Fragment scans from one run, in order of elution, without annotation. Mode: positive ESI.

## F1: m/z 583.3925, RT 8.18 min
m/e;height
583.395;100
558.015;5
177.129;4

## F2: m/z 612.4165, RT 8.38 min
m/e;height
612.412;100
609.338;40
610.348;9
283.259;6

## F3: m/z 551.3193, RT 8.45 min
m/e;height
551.320;100
449.251;11
477.249;6
495.260;5
451.263;4
493.234;4
496.256;2
421.182;2
450.260;2
449.188;2
478.245;2
549.298;2
107.969;2

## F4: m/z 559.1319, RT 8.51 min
m/e;height
559.131;100
559.411;2

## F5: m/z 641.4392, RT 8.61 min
m/e;height
641.435;100
283.265;5
311.294;5
284.271;3

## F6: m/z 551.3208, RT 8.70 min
m/e;height
551.320;100
495.260;14
477.248;12
449.251;11
451.270;8
450.260;8

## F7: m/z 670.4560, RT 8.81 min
m/e;height
670.458;100
312.294;7
311.296;6
385.240;5

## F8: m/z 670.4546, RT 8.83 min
m/e;height
670.459;100

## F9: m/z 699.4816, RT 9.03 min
m/e;height
699.476;100
438.289;13
409.268;13
496.331;7
525.351;5
380.248;5
351.225;5
447.291;4
563.378;4
389.253;4
467.307;4
186.122;4
525.852;4
679.461;4
184.070;4
117.091;3
516.340;3
467.812;3
603.407;3
157.105;3
439.286;3
496.835;3
438.793;3
409.774;3
302.206;2
574.893;2
313.214;2
380.741;2

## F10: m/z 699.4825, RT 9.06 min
m/e;height
699.480;100
409.267;8
496.333;5
184.073;5
380.249;4
467.307;4
429.283;3
467.809;3
342.218;3
505.339;3
389.250;3
447.295;3
438.791;3
554.361;3
438.289;2
117.092;2
554.871;2
545.372;2
409.770;2
526.343;2
331.212;2
380.743;2
496.833;2
184.892;2
351.733;2
458.308;2
371.241;1
157.124;1

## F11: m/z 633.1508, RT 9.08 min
m/e;height
633.150;100
357.071;3
356.071;1
355.073;1
283.047;1
359.064;1
373.099;1
223.067;1
285.009;1
301.064;1
344.017;1
207.033;1
225.058;1
282.054;1

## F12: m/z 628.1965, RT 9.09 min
m/e;height
355.070;100
223.064;32
356.071;28
285.011;27
299.065;26
267.000;19
357.065;19
149.045;16
281.052;15
224.064;13
225.041;12
207.033;12
429.092;11
73.048;10
226.046;9
371.105;9
282.049;9
625.038;9
359.028;8
268.002;8
300.067;7
184.892;7
283.047;6
373.096;5
342.021;5

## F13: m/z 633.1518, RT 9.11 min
m/e;height
633.151;100
184.889;4

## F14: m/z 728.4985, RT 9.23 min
m/e;height
728.496;100
725.494;19
725.831;18
726.164;13
726.508;4
725.152;4
184.075;4
726.841;3
284.810;2
706.484;2
725.424;2
706.815;2

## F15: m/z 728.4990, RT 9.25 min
m/e;height
728.498;100
725.826;19
726.163;14
725.502;13
726.503;8
725.161;3
724.826;2
726.827;2
184.074;2
685.439;2
706.158;1

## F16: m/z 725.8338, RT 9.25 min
m/e;height
725.830;100
723.389;6
542.491;6

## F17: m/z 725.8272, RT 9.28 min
m/e;height
725.831;100
337.103;32
706.502;7
338.107;6

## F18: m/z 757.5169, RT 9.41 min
m/e;height
757.519;100
184.074;25
284.815;4

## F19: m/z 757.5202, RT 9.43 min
m/e;height
757.520;100
184.073;10
86.096;2
117.091;1
185.077;1

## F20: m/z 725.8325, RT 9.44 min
m/e;height
725.830;100
706.831;3

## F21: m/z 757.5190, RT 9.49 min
m/e;height
757.520;100
184.073;7
185.077;2
331.212;1
724.810;1

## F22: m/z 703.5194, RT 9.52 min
m/e;height
184.074;100
339.290;38
117.093;28
700.806;17
233.174;16

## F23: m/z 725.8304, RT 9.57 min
m/e;height
725.832;100
184.887;1
706.481;1
380.240;1
525.351;1
681.473;1
554.379;1

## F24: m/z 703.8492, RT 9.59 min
m/e;height
355.070;100
341.019;37
356.067;34
223.064;30
359.029;26
184.073;25
299.065;25
429.091;24
267.000;23
357.073;21
281.053;21
371.099;20
285.010;15
430.091;12
224.064;11
117.091;10
225.046;9
342.014;9
297.081;8
361.026;8
282.052;8
300.063;8
445.119;8
286.012;8
149.044;7
343.017;7
372.100;7
207.033;6

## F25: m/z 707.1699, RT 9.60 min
m/e;height
707.169;100
184.074;3
108.087;2
357.074;2
223.066;1
431.087;1
157.122;1
117.092;1
175.136;1
301.059;1
505.343;1
355.067;1
115.077;1
233.177;1
679.459;1
705.509;1
281.053;1
166.127;1
371.098;1
356.071;1
341.024;1
149.046;1
448.309;1

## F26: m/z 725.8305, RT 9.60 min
m/e;height
725.832;100
409.778;1

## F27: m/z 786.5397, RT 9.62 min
m/e;height
786.540;100
184.074;18
783.875;3
365.133;2
726.492;2
784.204;2
337.107;2

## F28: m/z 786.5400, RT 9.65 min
m/e;height
786.539;100
184.073;8
284.813;2
783.528;1
784.214;1
784.540;1
621.443;1

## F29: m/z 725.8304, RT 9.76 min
m/e;height
725.831;100
117.091;1
174.072;1
284.813;1
447.297;1

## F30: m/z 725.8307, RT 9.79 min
m/e;height
725.831;100
117.093;1
380.256;1
496.323;1
724.239;1

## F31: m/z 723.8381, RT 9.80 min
m/e;height
261.134;100
721.495;84
447.295;80
409.266;72
496.333;65
720.586;61
720.832;60
621.435;58
505.330;58
155.078;57
337.109;56
387.237;53
233.172;53

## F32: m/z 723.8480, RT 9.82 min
m/e;height
409.266;100
174.070;74
380.248;62
438.296;60
389.250;54
679.463;53
680.461;47
721.478;47

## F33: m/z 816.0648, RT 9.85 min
m/e;height
816.064;100
814.552;10
184.074;2
813.530;1
725.498;1

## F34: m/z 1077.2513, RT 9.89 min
m/e;height
1077.252;100
725.509;5

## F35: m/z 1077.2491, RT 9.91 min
m/e;height
1077.252;100
1076.745;88

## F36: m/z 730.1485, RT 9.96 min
m/e;height
726.499;100
726.835;46
727.166;27
726.169;21
727.506;8
337.107;6
117.091;4
725.825;4
108.087;3

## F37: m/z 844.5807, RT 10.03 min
m/e;height
844.579;100
337.104;2

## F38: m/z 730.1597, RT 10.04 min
m/e;height
726.501;100
726.836;81
727.165;26
726.166;21
727.502;14
730.151;8
725.836;7
726.646;5
727.832;4
108.088;4
621.426;4
117.093;4
679.464;3

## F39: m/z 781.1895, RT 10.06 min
m/e;height
781.189;100
355.069;8
725.830;8
725.497;5
357.070;4
356.074;4
726.160;2
299.066;2
358.071;2
359.031;2
285.011;2
224.068;2
283.049;2
343.018;2
431.090;2
223.066;1
184.074;1
429.087;1
371.102;1
361.031;1
373.101;1
372.105;1
266.998;1
430.086;1
360.034;1
432.089;1
281.050;1
282.051;1

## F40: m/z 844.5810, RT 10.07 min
m/e;height
844.581;100
184.891;1
842.537;1
781.195;1
784.182;1
783.182;1
186.119;1
785.191;1

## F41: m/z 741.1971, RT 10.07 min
m/e;height
281.052;100
299.063;68
147.067;46
359.029;45
415.038;43
149.045;41
341.016;35
221.085;31
282.052;28
239.097;23
726.159;22
300.061;21
416.040;20
429.090;20
355.070;18
225.045;16
342.017;15
285.011;14
167.058;13
301.059;13
360.029;12
207.035;11
344.982;11
417.033;11
343.015;11
148.065;10
725.835;10
356.070;10

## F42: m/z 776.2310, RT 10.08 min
m/e;height
355.071;100
223.064;37
281.052;35
299.062;34
356.074;32
371.101;31
725.496;22
341.017;22
359.028;22
357.067;20
429.092;18
430.086;18
725.824;17
285.012;14
297.084;11
149.045;11
445.125;10
300.061;10
372.101;9
267.001;8
73.048;8
342.023;8
225.042;8
224.066;7
358.073;6
282.056;6
446.124;6
337.100;5

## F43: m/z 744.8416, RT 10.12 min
m/e;height
744.841;100
725.503;12
281.052;8
726.167;7
725.817;6
359.029;6
90.977;5

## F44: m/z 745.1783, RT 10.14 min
m/e;height
745.177;100
725.833;17
725.494;9
726.165;9
117.960;4
117.091;4
281.052;4
283.053;4

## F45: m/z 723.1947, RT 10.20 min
m/e;height
99.080;100
409.766;98
175.130;77
117.089;75
685.429;72
157.124;69
721.495;66
526.849;65

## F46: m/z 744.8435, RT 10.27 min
m/e;height
744.842;100
281.054;2
725.823;2
190.902;2
261.134;2

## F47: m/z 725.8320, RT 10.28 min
m/e;height
725.831;100
117.092;7
175.133;6
87.045;5
157.119;5
108.087;5
99.079;3
621.425;3
505.328;3
97.066;3
723.567;2
389.250;2
438.282;2
447.317;2
679.464;2
309.223;2
545.375;2
139.073;2
166.133;2
622.417;2

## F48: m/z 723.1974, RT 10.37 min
m/e;height
117.091;100
175.133;74
233.174;38
142.938;32
115.965;31
190.904;29
157.123;28
99.081;24
87.046;22
115.075;22
264.845;21
685.444;21
81.072;14
118.096;14
367.273;13

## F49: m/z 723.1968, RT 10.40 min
m/e;height
117.092;100
175.132;97
115.076;84
87.045;79
233.174;67
190.905;40
142.936;39
108.087;31
157.122;28
721.190;27
438.292;26
99.080;26
118.093;22

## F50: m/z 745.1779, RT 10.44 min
m/e;height
745.178;100
174.070;1
448.304;1
496.326;1
438.295;1
281.051;1
679.460;1

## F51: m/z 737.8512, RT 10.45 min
m/e;height
438.291;100
467.308;80
409.267;66
496.333;58
380.246;51
467.811;45
389.255;45
447.292;38
525.350;33
496.828;30
554.373;30
525.850;29
438.790;28
583.392;28
117.092;27
505.334;26
313.200;25
351.222;23
612.414;22
371.240;21
233.174;21
583.894;21
186.124;21
497.331;20
157.121;20
175.133;19
563.375;19
641.438;18

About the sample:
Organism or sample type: Homo sapiens
Mass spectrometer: maXis
Preparation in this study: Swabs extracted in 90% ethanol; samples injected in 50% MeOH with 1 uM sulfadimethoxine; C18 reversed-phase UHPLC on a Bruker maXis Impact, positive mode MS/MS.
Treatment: after probiotic supplement
Clinical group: pregnant
Material: vaginal swab
Method: C18 RP-UHPLC, positive, Bruker maXis Impact
Project: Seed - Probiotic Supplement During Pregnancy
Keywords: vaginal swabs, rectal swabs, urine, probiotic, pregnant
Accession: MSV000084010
